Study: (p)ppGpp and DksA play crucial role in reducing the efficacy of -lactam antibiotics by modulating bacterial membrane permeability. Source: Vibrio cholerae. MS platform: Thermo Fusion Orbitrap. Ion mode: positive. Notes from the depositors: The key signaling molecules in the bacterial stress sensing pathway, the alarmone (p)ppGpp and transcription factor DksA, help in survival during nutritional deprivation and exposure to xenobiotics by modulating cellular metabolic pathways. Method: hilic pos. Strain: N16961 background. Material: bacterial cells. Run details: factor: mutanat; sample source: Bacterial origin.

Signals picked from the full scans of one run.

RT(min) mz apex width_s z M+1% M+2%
8.51 340.939 1.6e4 9 - - -
8.51 354.916 1.5e4 12 - - -
8.51 129.102 1.4e4 12 - - -
8.51 282.981 1.3e4 14 - - -
8.51 356.913 1.3e4 14 - - -
8.51 223.025 1.1e4 11 - - -
8.51 322.968 1.1e4 12 - - -
8.51 115.087 1.0e4 32 - - -
8.51 249.035 9.6e3 12 - - -
8.51 320.976 9.6e3 12 - - -
8.51 375.138 8.6e3 7 - - -
8.51 414.872 8.0e3 12 - - -
8.51 305.002 7.6e3 11 - - -
8.51 328.989 6.7e3 9 - - -
8.51 433.097 6.6e3 7 - - -
8.51 289.054 6.3e3 12 - - -
8.51 342.984 6.2e3 11 - - -
8.51 324.965 6.2e3 12 - - -
8.51 298.955 6.1e3 11 - - -
8.51 449.071 6.0e3 7 - - -
8.51 402.922 5.8e3 11 - - -
8.51 396.900 5.7e3 11 - - -
8.51 400.942 5.5e3 12 - - -
8.51 394.908 5.1e3 12 - - -
8.51 306.272 4.6e3 39 - - -
8.54 128.071 4.1e4 12 - - -
8.54 338.942 1.9e4 12 - - -
8.54 191.139 1.7e4 12 - - -
8.54 118.086 1.6e4 726 - - -
8.54 296.957 1.1e4 12 - - -
8.54 263.017 8.8e3 12 - - -
8.54 412.875 6.6e3 12 - - -
8.54 306.264 6.3e3 66 - - -
8.54 82.065 5.7e3 7 - - -
8.57 174.087 9.6e3 12 - - -
8.57 189.160 7.3e3 14 - - -
8.57 276.253 6.4e3 9 - - -
8.57 336.950 6.0e3 11 - - -
8.57 113.071 4.7e3 64 - - -
8.60 112.087 4.4e4 14 - - -
8.60 70.065 3.4e4 16 - - -
8.60 213.075 3.2e4 14 - - -
8.60 197.101 2.3e4 14 - - -
8.60 129.114 2.1e4 12 - - -
8.60 235.057 1.7e4 12 - - -
8.60 148.108 1.4e4 12 - - -
8.60 176.116 9.3e3 12 - - -
8.60 219.083 8.1e3 14 - - -
8.60 251.031 7.4e3 14 - - -
8.60 75.055 5.7e3 60 - - -
8.60 611.185 5.4e3 103 - - -
8.60 137.046 5.0e3 172 - - -
8.60 110.071 4.6e3 11 - - -
8.60 308.990 4.4e3 7 - - -
8.60 469.277 4.4e3 18 - - -
8.63 146.092 1.8e4 14 - - -
8.63 145.108 1.7e4 12 - - -
8.63 173.103 1.1e4 12 - - -
8.63 128.082 8.9e3 14 - - -
8.66 86.097 4.6e3 85 - - -
8.66 464.152 4.6e3 11 - - -
8.66 179.128 4.6e3 25 - - -
8.68 295.213 9.4e3 11 - - -
8.68 195.123 6.8e3 18 - - -
8.68 143.082 4.4e3 46 - - -
8.71 356.772 1.1e4 151 - - -
8.71 85.076 5.0e3 37 - - -
8.71 200.128 4.3e3 23 - - -
8.74 284.779 9.6e3 136 - - -
8.74 235.190 4.6e3 39 - - -
8.77 292.793 1.4e4 138 - - -
8.77 83.061 8.1e3 170 - - -
8.77 360.978 7.1e3 28 - - -
8.77 508.003 5.9e3 96 - - -
8.77 354.746 4.5e3 35 - - -
8.77 514.705 4.3e3 9 - - -
8.80 382.281 1.2e4 11 1 32 -
8.80 112.051 1.1e4 497 - - -
8.80 484.254 6.2e3 190 - - -
8.80 116.053 5.9e3 147 - - -
8.80 370.720 5.8e3 149 - - -
8.80 416.728 5.5e3 97 - - -
8.80 330.766 4.6e3 35 - - -
8.80 450.708 4.6e3 30 - - -
8.83 122.081 5.0e4 163 - - -
8.83 273.229 7.0e3 11 - - -
8.83 310.310 5.4e3 23 - - -
8.83 434.313 4.9e3 67 - - -
8.83 252.858 4.6e3 35 - - -
8.86 203.223 3.1e4 715 - - -
8.86 175.133 1.1e4 69 - - -
8.86 309.228 1.1e4 34 - - -
8.86 98.919 8.7e3 156 - - -
8.86 227.175 4.8e3 58 - - -
8.89 215.223 1.6e4 213 - - -
8.89 580.730 4.6e3 99 - - -
8.89 421.322 4.5e3 21 - - -
8.89 228.813 4.3e3 76 - - -
8.92 165.051 2.6e4 676 1 15 -
8.95 350.757 7.6e3 110 - - -
8.95 576.688 5.2e3 55 - - -
8.95 430.705 4.7e3 124 - - -
8.95 115.088 4.4e3 30 - - -
8.95 218.866 4.3e3 46 - - -
8.98 358.770 5.5e3 87 - - -
8.98 320.316 5.0e3 80 - - -
9.01 526.637 5.6e3 30 - - -
9.01 200.184 5.4e3 60 - - -
9.01 382.796 4.9e3 44 - - -
9.01 284.838 4.6e3 44 - - -
9.01 556.703 4.3e3 32 - - -
9.04 304.743 9.4e3 113 - - -
9.04 272.808 4.8e3 32 - - -
9.07 158.013 2.5e4 99 - - -
9.07 148.060 1.3e4 11 - - -
9.07 306.740 7.1e3 138 - - -
9.07 392.288 4.6e3 32 - - -
9.10 216.868 1.7e4 301 - - -
9.10 355.625 1.0e4 16 - - -
9.10 134.063 6.9e3 32 - - -
9.10 102.055 5.7e3 124 - - -
9.10 568.635 5.4e3 67 - - -
9.10 191.128 4.5e3 12 - - -
9.13 710.242 9.0e3 14 - - -
9.13 293.171 7.5e3 27 - - -
9.13 318.816 5.9e3 97 - - -
9.13 328.769 5.8e3 32 - - -
9.13 390.770 5.3e3 135 - - -
9.16 283.213 5.9e4 12 1 15 -
9.16 194.118 3.5e4 126 - - -
9.16 288.774 5.2e3 120 - - -
9.16 218.034 4.3e3 14 - - -
9.19 297.229 5.3e4 14 1 14 -
9.19 196.878 2.1e4 140 - - -
9.19 199.206 1.2e4 759 - - -
9.19 187.126 6.8e3 422 - - -
9.19 289.141 6.4e3 339 - - -
9.22 268.104 6.5e3 140 - - -
9.22 262.978 5.4e3 124 - - -
9.22 432.702 4.5e3 23 - - -
9.25 263.249 1.0e4 60 - - -
9.25 426.681 5.7e3 34 - - -
9.25 306.272 5.3e3 183 - - -
9.25 518.729 4.9e3 122 - - -
9.25 251.981 4.6e3 76 - - -
9.28 125.107 6.3e3 122 - - -
9.28 175.163 6.1e3 35 - - -
9.30 139.148 1.2e4 745 - - -
9.30 195.123 7.9e3 21 - - -
9.30 172.851 6.2e3 287 - - -
9.30 344.735 5.8e3 30 - - -
9.30 166.052 4.4e3 11 - - -
9.33 348.759 8.7e3 122 - - -
9.33 492.705 6.3e3 58 - - -
9.33 188.825 6.1e3 30 - - -
9.33 392.767 5.2e3 87 - - -
9.33 143.107 4.5e3 25 - - -
9.33 418.773 4.3e3 64 - - -
9.36 171.149 4.7e4 252 - - -
9.36 444.652 6.6e3 62 - - -
9.36 394.746 5.8e3 87 - - -
9.39 167.107 4.4e3 12 - - -
9.42 269.248 4.4e3 34 - - -
9.45 366.725 1.0e4 92 - - -
9.45 242.284 7.5e3 252 - - -
9.45 344.743 6.7e3 158 - - -
9.45 75.055 4.6e3 30 - - -
9.45 191.104 4.5e3 46 - - -
9.48 538.163 4.4e3 58 - - -
9.51 210.170 2.3e4 298 1 17 -
9.51 526.432 4.5e3 53 - - -
9.54 94.930 4.3e4 156 - - -
9.54 248.781 5.7e3 265 - - -
9.54 195.122 5.0e3 12 - - -
9.54 288.225 4.6e3 43 - - -
9.57 286.777 1.1e4 158 - - -
9.57 129.102 4.7e3 74 - - -
9.57 111.092 4.4e3 27 - - -
9.60 368.722 1.1e4 193 - - -
9.60 482.405 4.6e3 19 - - -
9.60 176.023 4.5e3 35 - - -
9.63 276.253 7.6e3 81 - - -
9.63 374.744 6.0e3 184 - - -
9.66 139.050 8.2e3 383 - - -
9.66 302.746 7.7e3 129 - - -
9.66 330.766 5.1e3 12 - - -
9.66 166.052 4.6e3 76 - - -
9.66 351.330 4.4e3 39 - - -
9.66 247.094 4.4e3 34 - - -
9.66 592.662 4.3e3 39 - - -
9.69 195.123 8.6e3 19 - - -
9.69 332.811 7.2e3 85 - - -
9.69 542.611 5.4e3 234 - - -
9.69 236.831 5.2e3 115 - - -
9.69 312.762 4.7e3 193 - - -
9.69 215.164 4.4e3 108 - - -
9.72 292.798 8.8e3 140 - - -
9.72 257.248 8.5e3 101 - - -
9.72 334.790 8.1e3 103 - - -
9.72 177.007 5.6e3 35 - - -
9.75 174.896 1.5e4 346 - - -
9.78 318.816 4.4e3 34 - - -
9.81 212.852 1.5e4 191 - - -
9.81 328.769 4.3e3 60 - - -
9.81 235.190 4.3e3 32 - - -
9.84 544.656 4.8e3 50 - - -
9.87 270.810 8.1e3 50 - - -
9.87 468.679 6.6e3 151 - - -
9.87 104.079 6.0e3 152 - - -
9.87 358.712 5.1e3 108 - - -
9.87 218.866 4.8e3 11 - - -
9.87 122.097 4.6e3 19 - - -
9.90 594.659 4.5e3 46 - - -
9.93 310.764 1.6e4 236 - - -
9.93 152.888 8.5e3 197 - - -
9.98 250.865 1.0e4 197 - - -
9.98 294.291 5.7e3 58 - - -
10.01 392.749 5.7e3 206 - - -
10.01 530.679 4.8e3 92 - - -
10.04 360.709 6.7e3 202 - - -
10.04 136.076 6.0e3 103 - - -
10.04 546.653 5.0e3 82 - - -
10.07 668.591 5.1e3 66 - - -
10.07 454.605 5.0e3 71 - - -
10.10 234.834 1.5e4 264 - - -
10.10 408.723 7.1e3 270 - - -
10.13 195.123 9.0e3 25 - - -
10.13 172.153 5.9e3 209 - - -
10.13 570.680 5.3e3 55 - - -
10.13 200.173 4.3e3 41 - - -
10.16 228.818 1.0e4 358 - - -
10.16 371.101 4.9e3 55 - - -
10.16 227.201 4.8e3 28 - - -
10.16 127.087 4.5e3 19 - - -
10.19 268.831 1.1e4 373 - - -
10.19 207.174 5.0e3 41 - - -
10.22 380.673 5.9e3 106 - - -
10.22 452.608 5.2e3 11 - - -
10.22 347.316 4.8e3 60 - - -
10.28 181.028 4.4e4 120 - - -
10.28 408.741 6.0e3 140 - - -
10.28 351.330 5.3e3 364 - - -
10.28 114.066 4.9e3 117 - - -
10.31 458.629 7.0e3 21 - - -
10.34 442.655 7.3e3 119 - - -
10.34 484.653 5.4e3 353 - - -
10.34 113.071 4.8e3 82 - - -
10.34 360.978 4.7e3 14 - - -
10.37 466.682 5.1e3 34 - - -
10.40 175.133 1.0e4 131 - - -
10.40 221.138 6.0e3 305 - - -
10.43 136.062 4.0e4 566 - - -
10.43 188.176 2.1e4 108 - - -
10.43 86.097 4.6e3 48 - - -
10.43 534.703 4.3e3 55 - - -
10.49 143.107 4.8e3 57 - - -
10.49 594.659 4.6e3 35 - - -
10.49 300.812 4.4e3 21 - - -
10.52 382.699 1.1e4 161 - - -
10.52 386.694 7.5e3 78 - - -
10.52 378.681 5.4e3 80 - - -
10.52 460.626 4.5e3 11 - - -
10.52 247.094 4.4e3 16 - - -
10.57 308.767 1.7e4 378 - - -
10.57 203.085 1.0e4 30 - - -
10.60 170.129 4.8e3 99 - - -
10.60 158.997 4.4e3 19 - - -
10.60 183.102 4.3e3 12 - - -
10.63 195.123 8.4e3 18 - - -
10.63 286.238 7.6e3 50 - - -
10.63 421.322 4.8e3 50 - - -
10.63 584.609 4.6e3 32 - - -
10.63 596.703 4.5e3 60 - - -
10.66 270.829 7.0e3 114 - - -
10.69 203.081 9.6e3 30 - - -
10.69 213.185 5.4e3 162 - - -
10.69 269.248 4.7e3 64 - - -
10.72 336.788 4.9e3 81 - - -
10.72 318.843 4.8e3 58 - - -
10.75 494.703 6.4e3 106 - - -
10.78 235.190 5.5e3 30 - - -
10.78 360.814 5.5e3 7 - - -
10.78 610.633 4.9e3 75 - - -
10.78 558.585 4.5e3 19 - - -
10.78 694.615 4.5e3 50 - - -
10.81 538.163 4.9e3 85 - - -
10.81 141.066 4.6e3 37 - - -
10.84 392.652 5.1e3 92 - - -
10.84 358.712 4.5e3 11 - - -
10.87 195.123 8.1e3 37 - - -
10.90 226.821 1.6e4 417 - - -
10.90 276.253 7.8e3 94 - - -
10.90 320.722 5.7e3 96 - - -
10.90 466.682 5.1e3 18 - - -
10.90 390.770 4.8e3 43 - - -
10.90 125.107 4.8e3 257 - - -
10.90 392.767 4.4e3 19 - - -
10.93 94.930 4.3e4 44 - - -
10.93 101.096 8.0e3 46 - - -
10.93 304.748 7.0e3 149 - - -
10.93 252.863 6.0e3 159 - - -
10.93 568.635 5.2e3 154 - - -
10.93 554.706 4.8e3 152 - - -
10.96 355.012 4.6e3 99 - - -
10.96 331.045 4.3e3 23 - - -
10.99 410.720 6.8e3 172 - - -
10.99 235.190 4.4e3 71 - - -
11.02 290.800 1.6e4 360 - - -
11.05 178.873 2.8e4 152 - - -
11.05 86.060 5.0e3 57 - - -
11.05 127.087 4.5e3 82 - - -
11.08 303.290 4.9e3 14 - - -
11.11 181.028 4.4e4 67 - - -
11.11 197.154 5.9e3 73 - - -
11.11 380.707 4.9e3 18 - - -
11.11 482.656 4.7e3 50 - - -
11.14 460.626 5.3e3 78 - - -
11.14 424.697 5.3e3 270 - - -
11.17 219.174 4.8e3 41 - - -
11.19 274.246 7.9e3 30 - - -
11.19 129.102 5.4e3 73 - - -
11.19 234.243 4.4e3 46 - - -
11.25 298.814 1.3e4 296 - - -
11.25 175.133 8.6e3 34 - - -
11.25 432.702 4.4e3 64 - - -
11.28 572.677 7.0e3 156 - - -
11.28 360.978 4.6e3 57 - - -
11.31 221.154 5.0e3 76 - - -
11.31 516.588 4.8e3 25 - - -
11.31 392.767 4.6e3 11 - - -
11.34 346.741 6.0e3 200 - - -
11.34 352.748 4.4e3 30 - - -
11.37 203.086 1.2e4 48 - - -
11.37 104.079 5.5e3 64 - - -
11.37 280.276 4.3e3 46 - - -
11.40 94.930 4.6e4 27 - - -
11.40 255.243 7.0e3 94 - - -
11.40 98.071 5.5e3 255 - - -
11.40 300.812 5.2e3 36 - - -
11.40 685.204 4.5e3 29 - - -
11.46 611.185 5.1e3 117 - - -
11.49 72.081 2.5e4 84 - - -
11.49 364.733 9.5e3 108 - - -
11.49 200.184 4.7e3 119 - - -
11.52 286.785 6.7e3 250 - - -
11.52 116.053 5.2e3 82 - - -
11.52 102.055 5.1e3 27 - - -
11.55 150.027 4.7e3 73 - - -
11.55 466.682 4.4e3 21 - - -
11.58 309.247 6.5e3 29 - - -
11.58 370.720 4.7e3 32 - - -
11.61 195.123 7.6e3 16 - - -
11.61 306.264 5.8e3 614 - - -
11.61 392.652 5.4e3 78 - - -
11.61 136.076 5.1e3 62 - - -
11.61 238.180 5.0e3 34 - - -
11.61 167.048 4.6e3 211 - - -
11.67 378.675 6.4e3 186 - - -
11.70 454.605 5.1e3 108 - - -
11.70 318.816 4.3e3 13 - - -
11.73 276.824 4.9e3 44 - - -
11.73 358.770 4.8e3 19 - - -
11.76 263.249 9.1e3 43 - - -
11.76 266.839 5.6e3 21 - - -
11.76 510.677 5.1e3 50 - - -
11.76 185.154 4.7e3 25 - - -
11.76 530.679 4.7e3 82 - - -
11.76 420.673 4.5e3 37 - - -
11.79 318.843 4.6e3 25 - - -
11.79 185.117 4.3e3 57 - - -
11.82 556.703 5.0e3 69 - - -
11.82 176.093 5.0e3 137 - - -
11.85 181.028 4.8e4 28 - - -
11.85 134.081 4.9e3 158 - - -
11.88 402.668 5.3e3 133 - - -
11.88 456.632 5.0e3 89 - - -
11.91 175.133 9.1e3 11 - - -
11.91 280.276 5.5e3 27 - - -
11.91 181.122 4.7e3 32 - - -
11.94 252.863 4.9e3 52 - - -
11.97 212.852 1.5e4 325 - - -
11.97 428.037 5.2e3 28 - - -
11.97 668.592 4.7e3 66 - - -
11.97 544.656 4.5e3 91 - - -
12.00 388.720 5.9e3 30 - - -
12.00 352.748 4.7e3 18 - - -
12.00 239.149 4.5e3 29 - - -
12.00 332.162 4.3e3 34 - - -
12.03 232.842 9.2e3 500 - - -
12.03 150.027 5.0e3 218 - - -
12.03 197.154 4.9e3 51 - - -
12.03 227.175 4.5e3 74 - - -
12.03 84.081 4.5e3 30 - - -
12.06 468.679 4.8e3 76 - - -
12.08 139.112 4.3e4 310 - - -
12.08 94.930 4.3e4 23 - - -
12.11 262.978 5.3e3 162 - - -
12.17 248.230 4.9e3 92 - - -
12.20 118.094 6.8e3 300 - - -
12.20 370.720 5.6e3 30 - - -
